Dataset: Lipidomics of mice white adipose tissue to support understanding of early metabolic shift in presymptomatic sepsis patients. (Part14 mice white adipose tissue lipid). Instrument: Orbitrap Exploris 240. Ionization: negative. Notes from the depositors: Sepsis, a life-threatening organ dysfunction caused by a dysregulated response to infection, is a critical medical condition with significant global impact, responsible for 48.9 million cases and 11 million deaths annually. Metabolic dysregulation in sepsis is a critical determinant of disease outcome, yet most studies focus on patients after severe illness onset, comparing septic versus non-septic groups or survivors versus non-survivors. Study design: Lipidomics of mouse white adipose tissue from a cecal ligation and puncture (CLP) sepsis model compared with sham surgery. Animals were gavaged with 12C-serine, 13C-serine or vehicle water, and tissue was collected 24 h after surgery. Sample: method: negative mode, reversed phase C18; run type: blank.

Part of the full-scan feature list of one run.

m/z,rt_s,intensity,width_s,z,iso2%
218.817,1092,2.4e4,18,-,-
331.979,1092,2.3e4,37,-,-
591.837,1092,2.9e4,37,-,-
385.953,1092,2.4e4,7,-,-
264.889,1092,2.3e4,5,-,-
660.840,1093,2.9e4,9,-,-
854.828,1093,2.5e4,17,-,-
259.897,1093,2.5e4,56,-,-
320.903,1093,2.3e4,4,-,-
621.860,1094,3.3e4,122,-,-
653.816,1094,2.8e4,12,-,-
725.815,1094,2.2e4,4,-,-
557.834,1094,3.4e4,6,-,-
561.840,1094,2.4e4,9,-,-
571.869,1095,3.1e4,14,-,-
727.811,1095,3.0e4,12,-,-
666.060,1095,2.5e4,20,-,-
422.230,1096,3.2e4,54,-,-
458.129,1096,3.1e4,16,-,-
355.158,1096,2.2e4,11,-,-
515.113,1096,2.7e4,15,-,-
242.176,1096,2.4e4,10,-,-
203.060,1096,2.3e4,28,-,-
735.844,1097,2.6e4,7,-,-
583.117,1097,2.3e4,7,-,-
253.965,1098,2.8e4,11,-,-
254.101,1098,2.7e4,32,-,-
381.868,1098,2.3e4,9,-,-
453.867,1098,2.2e4,18,-,-
815.794,1098,2.2e4,5,-,-
427.862,1098,2.4e4,11,-,-
757.835,1098,2.3e4,5,-,-
402.884,1099,3.0e4,20,-,-
721.804,1099,2.6e4,9,-,-
397.226,1099,2.3e4,7,-,-
543.162,1099,2.3e4,6,-,-
431.856,1099,2.2e4,7,-,-
720.791,1100,3.0e4,8,-,-
307.935,1100,3.0e4,36,-,-
799.820,1100,2.9e4,42,-,-
388.891,1100,2.6e4,30,-,-
438.874,1100,2.5e4,8,-,-
327.180,1101,2.6e4,9,-,-
666.841,1102,2.5e4,17,-,-
630.811,1102,2.2e4,14,-,-
659.825,1102,3.1e4,24,-,-
208.937,1102,2.6e4,9,-,-
207.976,1102,2.5e4,12,-,-
248.952,1102,2.2e4,36,-,-
410.956,1103,2.8e4,14,-,-
320.903,1103,2.8e4,5,-,-
776.812,1104,2.8e4,24,-,-
228.964,1104,2.2e4,12,-,-
420.899,1104,3.6e4,11,-,-
341.109,1104,2.3e4,9,-,-
484.834,1105,3.3e4,113,-,-
525.144,1105,2.3e4,41,-,-
735.844,1105,2.6e4,24,-,-
431.856,1105,2.4e4,13,-,-
349.912,1107,2.3e4,6,-,-
629.829,1107,2.3e4,6,-,-
293.884,1107,2.2e4,6,-,-
574.849,1107,2.7e4,7,-,-
795.800,1107,2.7e4,6,-,-
760.776,1107,2.4e4,7,-,-
772.801,1108,2.8e4,27,1,-
757.835,1108,2.6e4,11,-,-
466.161,1108,2.2e4,8,-,-
720.789,1109,2.8e4,10,-,-
322.873,1109,2.6e4,11,-,-
264.934,1109,2.4e4,7,-,-
611.832,1109,3.0e4,38,3,-
644.851,1109,2.9e4,7,-,-
271.228,1109,2.6e4,6,-,-
321.904,1109,2.5e4,5,-,-
560.808,1109,2.4e4,6,-,-
571.869,1110,2.7e4,6,-,-
331.979,1110,2.5e4,63,-,-
305.216,1111,4.2e4,69,-,-
416.846,1111,3.5e4,28,-,-
250.982,1111,2.4e4,16,-,-
342.969,1111,2.2e4,5,-,-
228.963,1111,2.2e4,10,-,-
358.860,1111,3.3e4,32,-,-
434.892,1111,2.7e4,21,-,-
506.861,1111,2.2e4,4,-,-
264.889,1111,2.2e4,10,-,-
543.873,1112,2.6e4,9,-,-
488.886,1112,2.2e4,6,-,-
383.865,1113,2.7e4,34,-,-
515.132,1113,2.3e4,7,-,-
660.841,1113,2.2e4,6,-,-
779.825,1114,3.2e4,32,-,-
666.840,1114,2.8e4,5,-,-
436.895,1114,2.2e4,12,-,-
543.845,1115,2.6e4,9,-,-
437.892,1115,2.5e4,41,-,-
789.789,1115,2.4e4,14,-,-
380.159,1115,2.2e4,20,-,-
576.864,1115,2.9e4,17,-,-
